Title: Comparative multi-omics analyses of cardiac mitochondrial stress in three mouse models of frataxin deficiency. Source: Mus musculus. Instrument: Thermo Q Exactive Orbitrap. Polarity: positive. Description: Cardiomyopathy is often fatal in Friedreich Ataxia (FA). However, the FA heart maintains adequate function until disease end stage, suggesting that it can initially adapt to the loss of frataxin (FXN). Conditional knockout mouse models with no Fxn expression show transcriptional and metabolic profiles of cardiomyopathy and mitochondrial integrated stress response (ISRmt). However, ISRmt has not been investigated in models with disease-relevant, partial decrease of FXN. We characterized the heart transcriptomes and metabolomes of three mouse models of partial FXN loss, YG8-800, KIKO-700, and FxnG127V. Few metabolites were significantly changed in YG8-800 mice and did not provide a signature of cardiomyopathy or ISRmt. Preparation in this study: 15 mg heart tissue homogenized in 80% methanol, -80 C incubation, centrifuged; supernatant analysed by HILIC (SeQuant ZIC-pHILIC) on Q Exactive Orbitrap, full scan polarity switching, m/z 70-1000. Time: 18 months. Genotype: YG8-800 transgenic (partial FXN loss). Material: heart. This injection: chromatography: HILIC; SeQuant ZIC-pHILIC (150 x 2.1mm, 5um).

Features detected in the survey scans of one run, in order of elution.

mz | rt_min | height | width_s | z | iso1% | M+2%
163.116 | 11.73 | 7.9e4 | 17 | - | - | -
164.143 | 11.73 | 5.4e4 | 396 | - | - | -
270.148 | 11.73 | 4.9e4 | 28 | - | - | -
177.106 | 11.73 | 4.5e4 | 9 | - | - | -
245.060 | 11.73 | 4.5e4 | 6 | - | - | -
561.154 | 11.73 | 3.8e4 | 16 | - | - | -
181.083 | 11.73 | 3.8e4 | 38 | - | - | -
262.128 | 11.73 | 3.7e4 | 4 | - | - | -
168.065 | 11.73 | 3.1e4 | 15 | - | - | -
113.107 | 11.73 | 3.1e4 | 10 | - | - | -
285.119 | 11.75 | 1.5e5 | 18 | - | - | -
212.087 | 11.75 | 1.1e5 | 10 | - | - | -
115.050 | 11.75 | 8.4e4 | 11 | - | - | -
133.061 | 11.75 | 6.2e4 | 16 | - | - | -
254.069 | 11.75 | 4.8e4 | 9 | - | - | -
431.072 | 11.75 | 3.0e4 | 6 | - | - | -
504.025 | 11.75 | 2.9e4 | 10 | - | - | -
175.071 | 11.77 | 3.4e5 | 9 | - | - | -
267.082 | 11.77 | 2.5e5 | 7 | - | - | -
135.042 | 11.77 | 1.3e5 | 10 | - | - | -
184.090 | 11.77 | 9.5e4 | 28 | - | - | -
291.068 | 11.77 | 7.6e4 | 10 | - | - | -
328.124 | 11.77 | 7.3e4 | 12 | - | - | -
291.040 | 11.77 | 6.3e4 | 10 | - | - | -
212.022 | 11.77 | 6.1e4 | 9 | - | - | -
427.049 | 11.77 | 4.9e4 | 10 | - | - | -
424.077 | 11.77 | 4.9e4 | 9 | - | - | -
289.064 | 11.77 | 4.9e4 | 7 | - | - | -
126.102 | 11.77 | 4.3e4 | 56 | - | - | -
212.108 | 11.77 | 3.3e4 | 9 | - | - | -
311.033 | 11.77 | 3.1e4 | 9 | - | - | -
159.113 | 11.77 | 3.0e4 | 17 | - | - | -
86.060 | 11.79 | 1.1e5 | 404 | - | - | -
638.213 | 11.79 | 9.3e4 | 9 | - | - | -
290.000 | 11.79 | 5.0e4 | 7 | - | - | -
333.086 | 11.79 | 4.4e4 | 17 | - | - | -
311.983 | 11.79 | 4.3e4 | 6 | - | - | -
291.129 | 11.79 | 4.2e4 | 7 | - | - | -
345.132 | 11.79 | 3.7e4 | 7 | - | - | -
152.057 | 11.79 | 3.7e4 | 11 | - | - | -
